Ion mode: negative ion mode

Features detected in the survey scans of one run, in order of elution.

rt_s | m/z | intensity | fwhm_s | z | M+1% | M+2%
443 | 145.932 | 1.4e1 | 3 | - | - | -
443 | 125.879 | 2.2e1 | 6 | - | - | -
444 | 100.931 | 1.8e1 | 9 | - | - | -
444 | 101.932 | 8.1e0 | 4 | - | - | -
444 | 115.918 | 3.3e1 | 9 | - | - | -
444 | 134.895 | 1.4e1 | 8 | - | - | -
445 | 103.922 | 1.8e1 | 10 | - | - | -
445 | 146.940 | 1.5e1 | 3 | - | - | -
446 | 137.009 | 3.8e1 | 24 | - | - | -
446 | 162.980 | 1.5e1 | 3 | - | - | -
446 | 118.940 | 7.1e0 | 4 | - | - | -
447 | 178.975 | 1.5e1 | 12 | - | - | -
448 | 160.844 | 8.1e0 | 4 | - | - | -
448 | 145.932 | 1.4e1 | 9 | - | - | -
449 | 118.938 | 6.9e0 | 4 | - | - | -
449 | 101.927 | 4.1e0 | 4 | - | - | -
450 | 125.872 | 2.8e1 | 7 | - | - | -
450 | 206.974 | 2.8e1 | 13 | - | - | -
450 | 125.928 | 9.6e0 | 5 | - | - | -
451 | 317.796 | 4.1e0 | 3 | - | - | -
451 | 173.868 | 1.6e1 | 13 | - | - | -
451 | 144.927 | 1.5e1 | 3 | - | - | -
452 | 118.998 | 8.2e0 | 7 | - | - | -
452 | 209.084 | 5.1e0 | 4 | - | - | -
452 | 118.932 | 9.1e0 | 5 | - | - | -
454 | 160.845 | 8.1e0 | 4 | - | - | -
456 | 115.921 | 3.8e1 | 31 | - | - | -
456 | 329.231 | 1.4e1 | 6 | - | - | -
456 | 178.981 | 1.3e1 | 7 | - | - | -
456 | 215.862 | 1.0e1 | 7 | - | - | -
456 | 217.865 | 7.6e0 | 4 | - | - | -
456 | 128.923 | 4.1e0 | 5 | - | - | -
457 | 125.874 | 2.7e1 | 8 | - | - | -
457 | 174.880 | 1.2e1 | 5 | - | - | -
457 | 162.981 | 1.1e1 | 10 | - | - | -
457 | 205.842 | 5.6e0 | 8 | - | - | -
457 | 174.874 | 1.1e1 | 9 | - | - | -
458 | 100.932 | 2.2e1 | 9 | - | - | -
459 | 112.986 | 9.1e0 | 4 | - | - | -
461 | 135.897 | 6.1e0 | 4 | - | - | -
461 | 165.904 | 6.1e0 | 7 | - | - | -
461 | 117.928 | 2.1e1 | 14 | - | - | -
461 | 103.920 | 1.7e1 | 8 | - | - | -
461 | 548.083 | 3.0e0 | 3 | - | - | -
462 | 119.916 | 2.2e0 | 4 | - | - | -
463 | 127.870 | 1.7e1 | 14 | - | - | -
463 | 144.925 | 1.3e1 | 6 | - | - | -
463 | 118.992 | 1.1e1 | 4 | - | - | -
463 | 137.012 | 4.0e1 | 6 | - | - | -
463 | 178.978 | 1.3e1 | 12 | - | - | -
464 | 102.949 | 3.3e1 | 29 | - | - | -
464 | 134.895 | 1.5e1 | 8 | - | - | -
464 | 123.907 | 6.0e0 | 5 | - | - | -
464 | 101.937 | 1.2e1 | 9 | - | - | -
464 | 199.863 | 7.1e0 | 5 | - | - | -
464 | 122.901 | 7.1e0 | 3 | - | - | -
465 | 134.982 | 8.5e0 | 5 | - | - | -
466 | 183.018 | 1.0e1 | 7 | - | - | -
466 | 125.926 | 1.5e1 | 3 | - | - | -
467 | 134.898 | 1.5e1 | 4 | - | - | -
467 | 118.997 | 7.5e0 | 8 | - | - | -
467 | 705.327 | 7.1e0 | 3 | - | - | -
467 | 469.245 | 3.0e0 | 4 | - | - | -
468 | 117.930 | 1.4e1 | 5 | - | - | -
468 | 123.901 | 9.1e0 | 7 | - | - | -
468 | 162.837 | 7.1e0 | 4 | - | - | -
469 | 114.937 | 1.4e1 | 6 | - | - | -
469 | 147.894 | 4.1e0 | 4 | - | - | -
469 | 162.979 | 1.4e1 | 8 | - | - | -
470 | 125.875 | 2.4e1 | 11 | - | - | -
471 | 189.852 | 6.5e0 | 5 | - | - | -
471 | 517.109 | 4.1e0 | 4 | - | - | -
472 | 117.927 | 2.2e1 | 3 | - | - | -
472 | 146.940 | 1.8e1 | 6 | - | - | -
473 | 103.920 | 1.6e1 | 4 | - | - | -
473 | 205.842 | 3.0e0 | 6 | - | - | -
473 | 134.989 | 1.3e1 | 5 | - | - | -
474 | 127.875 | 1.7e1 | 5 | - | - | -
474 | 218.867 | 9.1e0 | 6 | - | - | -
474 | 101.942 | 6.1e0 | 10 | - | - | -
474 | 207.832 | 4.1e0 | 4 | - | - | -
475 | 137.010 | 3.2e1 | 9 | - | - | -
475 | 114.931 | 1.3e1 | 6 | - | - | -
475 | 103.923 | 1.3e1 | 10 | - | - | -
475 | 125.929 | 1.3e1 | 7 | - | - | -
475 | 135.907 | 8.0e0 | 10 | - | - | -
477 | 118.995 | 9.1e0 | 4 | - | - | -
478 | 134.986 | 1.0e1 | 4 | - | - | -
478 | 162.850 | 5.1e0 | 10 | - | - | -
479 | 178.979 | 7.7e0 | 4 | - | - | -
479 | 563.100 | 3.8e1 | 3 | - | - | -
479 | 123.904 | 9.4e0 | 7 | - | - | -
479 | 141.869 | 5.2e0 | 6 | - | - | -
480 | 562.099 | 3.6e1 | 10 | - | - | -
480 | 117.929 | 2.2e1 | 14 | - | - | -
481 | 206.973 | 2.2e1 | 18 | - | - | -
481 | 134.894 | 1.4e1 | 7 | - | - | -
481 | 125.932 | 1.2e1 | 6 | - | - | -
481 | 160.846 | 1.1e1 | 2 | - | - | -
482 | 137.008 | 3.9e1 | 25 | - | - | -
482 | 162.982 | 1.5e1 | 7 | - | - | -
483 | 114.932 | 1.2e1 | 7 | - | - | -
483 | 218.865 | 1.2e1 | 3 | - | - | -
483 | 113.931 | 6.1e0 | 5 | - | - | -
484 | 118.994 | 1.2e1 | 3 | - | - | -
485 | 518.121 | 6.1e0 | 6 | - | - | -
485 | 172.868 | 9.1e0 | 5 | - | - | -
486 | 178.980 | 1.0e1 | 8 | - | - | -
487 | 103.923 | 1.3e1 | 3 | - | - | -
488 | 102.949 | 3.3e1 | 17 | - | - | -
488 | 146.932 | 1.4e1 | 4 | - | - | -
488 | 171.861 | 3.0e0 | 3 | - | - | -
488 | 145.930 | 1.7e1 | 19 | - | - | -
488 | 564.118 | 9.1e0 | 7 | - | - | -
489 | 123.906 | 6.1e0 | 3 | - | - | -
489 | 134.988 | 1.2e1 | 8 | - | - | -
489 | 162.842 | 1.2e1 | 4 | - | - | -
489 | 113.925 | 3.0e0 | 7 | - | - | -
490 | 101.940 | 1.1e1 | 6 | - | - | -
490 | 127.868 | 1.4e1 | 4 | - | - | -
490 | 103.917 | 1.0e1 | 5 | - | - | -
491 | 206.976 | 2.0e1 | 11 | - | - | -
493 | 188.857 | 4.8e0 | 4 | - | - | -
493 | 127.873 | 2.2e1 | 4 | - | - | -
493 | 118.994 | 7.7e0 | 13 | - | - | -
493 | 272.798 | 6.1e0 | 5 | - | - | -
494 | 173.870 | 1.9e1 | 6 | - | - | -
494 | 160.847 | 1.1e1 | 7 | - | - | -
494 | 141.867 | 7.1e0 | 5 | - | - | -
495 | 137.898 | 4.1e0 | 5 | - | - | -
495 | 195.812 | 3.0e0 | 4 | - | - | -
496 | 262.863 | 1.3e1 | 8 | - | - | -
496 | 101.937 | 1.0e1 | 8 | - | - | -
496 | 114.937 | 1.5e1 | 3 | - | - | -
496 | 125.927 | 1.3e1 | 5 | - | - | -
497 | 147.894 | 5.1e0 | 3 | - | - | -
497 | 190.878 | 4.6e0 | 4 | - | - | -
497 | 183.017 | 1.2e1 | 4 | - | - | -
497 | 563.104 | 1.0e1 | 3 | - | - | -
497 | 123.902 | 7.1e0 | 3 | - | - | -
499 | 103.919 | 1.8e1 | 4 | - | - | -
499 | 162.979 | 1.3e1 | 4 | - | - | -
499 | 195.807 | 7.1e0 | 4 | - | - | -
499 | 161.855 | 8.6e0 | 7 | - | - | -
499 | 205.848 | 7.1e0 | 3 | - | - | -
500 | 117.930 | 2.4e1 | 16 | - | - | -
500 | 127.868 | 1.3e1 | 6 | - | - | -
501 | 162.841 | 1.2e1 | 13 | - | - | -
501 | 178.974 | 1.1e1 | 9 | - | - | -
501 | 163.875 | 4.1e0 | 5 | - | - | -
502 | 102.950 | 2.7e1 | 17 | - | - | -
502 | 141.873 | 7.1e0 | 4 | - | - | -
502 | 170.824 | 6.1e0 | 3 | - | - | -
502 | 180.899 | 4.1e0 | 5 | - | - | -
503 | 223.031 | 1.7e1 | 3 | - | - | -
503 | 125.931 | 1.4e1 | 9 | - | - | -
503 | 101.936 | 1.3e1 | 5 | - | - | -
504 | 511.255 | 1.8e1 | 8 | - | - | -
504 | 178.981 | 1.2e1 | 4 | - | - | -
504 | 118.994 | 8.1e0 | 6 | - | - | -
504 | 160.843 | 1.2e1 | 10 | - | - | -
505 | 125.878 | 2.4e1 | 12 | - | - | -
505 | 199.852 | 8.1e0 | 3 | - | - | -
505 | 405.266 | 7.1e0 | 4 | - | - | -
505 | 218.862 | 1.0e1 | 7 | - | - | -
506 | 162.985 | 1.5e1 | 7 | - | - | -
507 | 100.933 | 2.7e1 | 4 | - | - | -
507 | 218.869 | 1.3e1 | 10 | - | - | -
507 | 134.990 | 9.5e0 | 8 | - | - | -
507 | 197.809 | 7.1e0 | 4 | - | - | -
507 | 127.872 | 2.5e1 | 7 | - | - | -
508 | 102.946 | 2.4e1 | 4 | - | - | -
508 | 405.269 | 1.0e1 | 6 | - | - | -
508 | 177.853 | 6.1e0 | 4 | - | - | -
509 | 223.035 | 7.1e0 | 4 | - | - | -
509 | 125.873 | 2.9e1 | 9 | - | - | -
510 | 134.893 | 1.8e1 | 8 | - | - | -
510 | 117.927 | 1.7e1 | 5 | - | - | -
510 | 262.860 | 1.1e1 | 8 | - | - | -
511 | 134.898 | 1.2e1 | 6 | - | - | -
511 | 153.876 | 4.7e0 | 5 | - | - | -
511 | 161.858 | 9.1e0 | 7 | - | - | -
512 | 112.984 | 7.1e0 | 7 | - | - | -
512 | 183.015 | 1.2e1 | 4 | - | - | -
512 | 216.859 | 7.1e0 | 4 | - | - | -
512 | 143.862 | 5.1e0 | 7 | - | - | -
513 | 146.942 | 1.5e1 | 7 | - | - | -
513 | 134.991 | 1.0e1 | 3 | - | - | -
514 | 206.972 | 1.9e1 | 16 | - | - | -
514 | 100.934 | 2.9e1 | 7 | - | - | -
514 | 129.865 | 6.1e0 | 8 | - | - | -
515 | 145.933 | 1.8e1 | 6 | - | - | -
515 | 576.116 | 7.2e0 | 4 | - | - | -
515 | 146.894 | 6.7e0 | 5 | - | - | -
515 | 151.878 | 6.0e0 | 2 | - | - | -
515 | 119.912 | 3.0e0 | 3 | - | - | -
516 | 136.891 | 1.1e1 | 4 | - | - | -
516 | 164.835 | 8.0e0 | 4 | - | - | -
516 | 334.796 | 6.1e0 | 4 | - | - | -
516 | 469.768 | 5.7e0 | 6 | - | - | -
